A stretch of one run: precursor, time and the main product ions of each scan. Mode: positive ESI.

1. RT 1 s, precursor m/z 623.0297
m/z	rel_int
289.943	4
290.929	4
331.956	6
351.962	4
393.971	16
413.978	7
415.974	9
455.988	11
457.987	5
475.994	12
477.988	27
540.006	72
541.012	8
558.016	22
623.033	100

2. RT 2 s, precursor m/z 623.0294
m/z	rel_int
291.937	3
331.955	9
351.960	4
353.957	3
393.972	13
395.966	4
413.979	6
415.974	11
455.988	13
457.987	4
475.995	13
477.988	26
478.991	3
540.006	68
541.007	8
558.017	21
623.033	100

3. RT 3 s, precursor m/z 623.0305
m/z	rel_int
289.946	4
331.957	6
351.960	4
393.972	16
413.977	9
415.973	10
455.988	13
475.993	10
477.990	27
478.986	4
540.006	78
541.009	9
558.019	24
623.031	100

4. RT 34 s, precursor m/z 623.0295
m/z	rel_int
331.956	7
393.972	13
413.978	7
415.973	10
455.990	11
457.984	6
475.994	11
477.990	25
478.989	4
540.006	75
541.010	9
558.016	24
623.031	100

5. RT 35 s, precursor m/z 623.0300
m/z	rel_int
289.941	5
331.953	7
351.960	4
353.956	4
393.971	12
413.978	9
415.974	11
455.987	14
475.994	14
477.989	29
540.006	85
541.010	10
558.017	26
559.016	4
623.031	100

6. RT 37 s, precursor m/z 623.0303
m/z	rel_int
331.954	5
351.962	5
353.957	4
393.971	13
413.977	10
415.975	11
455.987	14
475.996	11
477.991	31
478.986	4
540.007	77
541.009	8
558.016	19
623.031	100

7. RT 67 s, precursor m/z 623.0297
m/z	rel_int
125.993	4
331.955	7
351.957	5
393.970	15
413.977	8
415.973	10
455.988	17
457.983	5
475.995	14
477.991	31
540.006	77
541.009	8
558.018	27
559.017	3
623.032	100

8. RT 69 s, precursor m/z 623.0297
m/z	rel_int
331.956	5
351.963	3
393.971	15
413.978	7
415.974	6
455.987	11
475.993	13
477.988	28
540.007	68
541.010	11
558.016	25
623.032	100

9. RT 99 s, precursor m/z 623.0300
m/z	rel_int
331.956	6
351.961	4
353.960	3
393.971	9
413.979	8
415.972	7
455.987	9
457.982	5
475.995	14
477.990	24
540.006	70
541.009	8
558.018	22
623.033	100

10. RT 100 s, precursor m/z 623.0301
m/z	rel_int
331.954	7
351.960	7
393.971	13
413.978	6
415.972	10
455.988	12
457.987	4
475.992	16
477.990	25
540.007	73
541.008	8
558.018	25
623.033	100

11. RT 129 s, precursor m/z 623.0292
m/z	rel_int
289.945	4
331.956	5
351.960	4
393.972	11
413.978	6
415.974	9
455.988	11
457.989	3
475.994	16
477.989	25
540.006	74
541.008	8
558.016	24
623.032	100

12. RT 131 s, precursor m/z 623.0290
m/z	rel_int
289.941	5
331.954	7
351.962	6
353.957	4
393.973	15
413.977	11
415.973	11
455.986	13
457.982	4
475.995	14
477.990	29
478.989	4
540.006	75
541.007	8
558.017	27
559.015	4
623.031	100

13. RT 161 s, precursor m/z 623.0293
m/z	rel_int
331.954	7
351.963	4
393.971	11
395.968	4
413.976	6
415.974	7
455.988	13
475.993	12
477.990	24
540.007	69
541.007	9
558.017	19
559.018	4
623.032	100

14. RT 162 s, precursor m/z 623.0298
m/z	rel_int
289.941	3
331.955	6
351.960	5
393.973	15
395.970	3
413.977	9
415.972	8
455.989	13
457.987	5
475.996	13
477.990	28
478.985	5
540.006	73
541.008	7
558.019	28
559.018	3
623.031	100

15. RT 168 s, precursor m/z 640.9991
m/z	rel_int
322.572	21
602.026	100

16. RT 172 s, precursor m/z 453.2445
m/z	rel_int
86.093	8
120.081	100
121.088	6
157.103	8
157.134	8
175.121	6
185.129	7
233.166	43
234.164	15
237.100	6
243.149	9
261.158	35
262.162	12
271.137	5
388.229	7
428.219	8
445.252	31
446.253	5

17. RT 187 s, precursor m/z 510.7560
m/z	rel_int
86.097	19
120.082	4
130.072	4
157.134	14
158.091	10
185.131	10
190.088	6
217.094	4
218.079	4
233.165	5
235.107	100
236.113	6
244.094	4
257.168	5
263.103	63
264.108	9
271.140	8
274.184	7
314.177	7
348.191	4
356.962	4
372.208	4
374.990	4
376.187	26
377.192	6
379.719	6
388.232	5
428.220	4
445.253	20
447.226	5
465.702	4

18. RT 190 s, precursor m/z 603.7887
m/z	rel_int
120.082	37
175.126	26
235.110	15
284.091	20
286.104	12
302.101	100
320.122	12
331.208	13
380.210	13
403.164	51
404.164	15
415.185	11
421.172	31
422.176	10
431.161	57
432.158	18
445.256	50
446.258	11
449.159	10
450.174	16
476.912	10
498.005	10
517.240	20
534.254	18
544.238	25
562.250	17
574.294	49
575.306	22
587.274	11
594.782	18
603.791	32

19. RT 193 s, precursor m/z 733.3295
m/z	rel_int
187.070	7
188.079	6
203.064	10
242.076	14
260.088	7
331.208	9
332.208	6
361.131	9
371.123	8
389.128	36
445.252	41
446.153	12
543.163	10
561.166	19
561.858	5
562.188	7
574.301	16
622.027	8
632.305	14
632.818	10
644.010	100
645.022	15
645.331	64
646.337	15
647.339	5
676.316	6
680.237	5
708.244	10
709.275	5
724.828	7
733.328	84

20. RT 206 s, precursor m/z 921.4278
m/z	rel_int
120.079	7
289.149	5
305.246	6
314.172	8
320.126	31
321.133	7
391.164	6
405.216	8
418.195	49
433.206	11
476.250	10
477.248	6
489.234	33
490.231	6
504.245	35
505.245	7
520.201	6
562.267	5
602.313	10
603.326	7
605.289	13
633.290	43
634.287	18
635.295	5
644.007	10
672.284	5
690.315	17
691.307	7
729.312	10
747.333	21
748.331	9
786.350	6
804.348	20
805.363	9
903.417	9
921.429	100

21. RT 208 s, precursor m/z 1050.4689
m/z	rel_int
373.126	1
382.171	1
403.161	2
418.195	4
431.156	3
433.200	2
449.169	2
489.231	14
490.238	3
491.241	1
544.237	5
545.239	2
562.243	3
563.251	2
602.310	5
615.276	4
616.276	4
633.283	11
634.286	2
744.323	3
745.326	1
749.378	2
762.331	15
763.337	4
764.340	2
801.335	2
819.357	3
820.346	2
858.366	2
876.369	5
877.378	2
933.395	5
934.414	1
1032.457	3
1033.489	2
1050.474	100

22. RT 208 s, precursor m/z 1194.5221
m/z	rel_int
489.228	1
602.307	3
644.000	3
706.294	2
749.381	1
777.334	2
870.377	1
906.380	3
963.412	2
1176.551	2
1194.526	100

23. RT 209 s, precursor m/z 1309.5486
m/z	rel_int
644.009	6
821.333	7
1021.412	8
1079.701	4
1309.557	100

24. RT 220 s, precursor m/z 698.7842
m/z	rel_int
120.081	43
121.084	5
177.088	100
178.090	6
207.114	5
235.107	12
236.107	3
240.136	7
244.104	3
267.148	4
306.144	5
324.157	31
325.161	6
352.167	4
354.178	4
382.169	4
497.200	18
523.718	3
529.254	5
537.214	4
583.249	3
610.751	9
611.248	9
612.249	6
613.252	4
637.243	5
644.009	7
654.257	5
654.758	8
657.292	6
690.268	4
690.788	4

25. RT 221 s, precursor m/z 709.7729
m/z	rel_int
72.084	4
120.081	66
177.088	100
178.091	5
179.094	4
214.122	6
217.097	5
235.108	10
240.136	5
306.143	5
324.155	20
326.158	4
337.148	5
346.138	10
354.176	9
382.173	10
497.195	12
498.193	4
528.248	4
534.704	5
548.200	5
548.701	7
550.229	7
613.243	4
621.740	7
644.006	6
656.744	4
665.243	9
665.757	10
666.255	6
679.271	9
700.784	11
701.258	12
701.763	8
705.980	4
709.771	13

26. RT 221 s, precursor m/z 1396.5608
m/z	rel_int
611.232	9
657.290	33
658.288	8
740.288	9
741.288	4
786.339	4
851.308	6
852.319	6
869.322	34
870.331	22
871.328	9
926.351	26
927.342	8
1015.397	6
1045.420	13
1046.421	4
1055.404	7
1056.405	5
1073.421	98
1074.421	47
1075.426	18
1076.446	5
1129.464	5
1192.500	5
1220.486	65
1221.490	68
1222.498	27
1223.501	7
1307.513	24
1308.517	26
1309.489	7
1360.529	4
1378.543	14
1379.550	11
1380.573	11
1396.556	100

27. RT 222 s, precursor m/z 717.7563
m/z	rel_int
120.080	3
177.086	2
337.162	2
367.452	1
469.663	2
470.167	3
470.667	1
498.194	1
527.181	3
527.680	3
556.681	1
584.207	1
584.698	3
585.186	2
612.050	1
616.219	1
622.025	1
629.719	1
659.239	1
659.322	1
666.234	1
673.743	1
674.227	1
682.245	3
682.742	5
683.244	2
685.234	1
687.220	1
695.264	1
696.943	1
703.264	1
708.760	2
709.255	4
709.766	1
710.250	1
717.760	100

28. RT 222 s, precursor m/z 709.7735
m/z	rel_int
120.081	74
177.087	100
178.094	10
179.096	5
200.120	5
214.118	5
235.108	14
236.106	6
240.136	10
324.155	51
325.160	6
337.163	5
346.135	14
382.173	12
404.160	12
497.196	6
498.197	6
550.220	6
550.252	6
576.230	4
576.709	5
611.241	5
621.738	16
622.026	8
622.240	15
644.020	6
651.759	6
656.242	5
665.250	13
665.747	4
666.252	8
693.265	5
700.764	4
701.263	16
701.775	9
709.777	10

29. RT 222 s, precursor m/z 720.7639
m/z	rel_int
120.081	6
177.086	5
469.662	3
470.157	3
527.184	5
584.197	3
585.197	4
682.238	6
683.231	5
709.257	5
709.743	3
717.759	74
718.258	100
718.756	47
719.258	24
720.768	33

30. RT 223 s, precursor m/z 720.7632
m/z	rel_int
90.054	4
120.083	6
177.088	7
527.175	10
528.680	4
584.701	7
615.725	7
622.042	5
636.999	5
660.794	4
682.237	4
683.228	4
708.750	6
709.247	10
709.755	5
717.759	63
718.258	100
718.757	72
719.254	20
720.768	27

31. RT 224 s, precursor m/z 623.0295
m/z	rel_int
269.936	3
289.945	5
331.954	5
351.961	4
353.958	4
393.971	9
413.978	7
415.974	10
455.988	11
475.994	14
477.989	24
478.988	4
540.007	67
541.010	6
558.015	21
559.020	3
623.032	100

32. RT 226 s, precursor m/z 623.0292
m/z	rel_int
289.942	5
331.954	6
351.958	5
393.970	13
413.976	10
415.971	7
455.990	10
475.995	17
477.989	27
540.006	78
541.009	8
558.018	23
623.031	100

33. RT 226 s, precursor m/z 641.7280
m/z	rel_int
166.090	24
489.833	16
602.024	34
638.726	70
639.227	100

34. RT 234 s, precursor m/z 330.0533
m/z	rel_int
85.068	14
108.046	29
121.014	15
127.051	19
137.010	14
147.116	22
153.000	14
156.077	100
178.927	21
240.008	18
245.102	15
311.083	54
313.226	15

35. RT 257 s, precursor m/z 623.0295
m/z	rel_int
289.941	4
331.954	5
393.969	10
413.977	7
415.970	9
455.990	9
457.985	4
475.994	13
477.990	24
540.006	67
541.005	7
558.017	20
559.018	4
623.031	100

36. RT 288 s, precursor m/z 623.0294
m/z	rel_int
289.943	4
291.937	3
331.952	7
351.962	8
353.957	4
393.972	14
395.966	4
413.978	11
415.972	11
455.989	17
457.984	3
475.992	14
477.990	30
540.007	79
541.008	11
558.015	20
623.032	100

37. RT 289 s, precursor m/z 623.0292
m/z	rel_int
331.955	6
393.970	13
413.979	10
415.974	8
455.987	11
457.983	5
475.994	16
477.990	29
478.982	4
540.005	81
541.008	11
558.017	25
623.032	100

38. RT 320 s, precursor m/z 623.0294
m/z	rel_int
291.941	4
331.953	6
351.962	5
353.957	4
393.970	10
413.976	9
415.973	6
455.987	12
457.986	4
475.992	16
477.988	30
478.989	4
540.006	81
541.010	6
558.015	28
623.032	100

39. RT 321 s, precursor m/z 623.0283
m/z	rel_int
289.948	4
331.955	9
351.957	4
353.957	4
393.972	12
413.977	7
415.975	8
455.989	9
457.984	5
475.994	12
477.989	25
478.981	5
540.006	74
541.008	10
558.018	22
623.032	100

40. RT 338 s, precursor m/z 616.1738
m/z	rel_int
393.969	5
415.967	5
429.817	5
455.994	6
477.994	8
540.011	25
544.140	5
557.164	51
558.014	8
558.167	16
616.177	100

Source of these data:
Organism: Homo sapiens
Mass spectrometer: maXis
Preparation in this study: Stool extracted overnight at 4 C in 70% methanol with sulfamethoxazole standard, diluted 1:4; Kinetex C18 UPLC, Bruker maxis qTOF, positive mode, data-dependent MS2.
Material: blood serum
Clinical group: inflammatory bowel disease
Title: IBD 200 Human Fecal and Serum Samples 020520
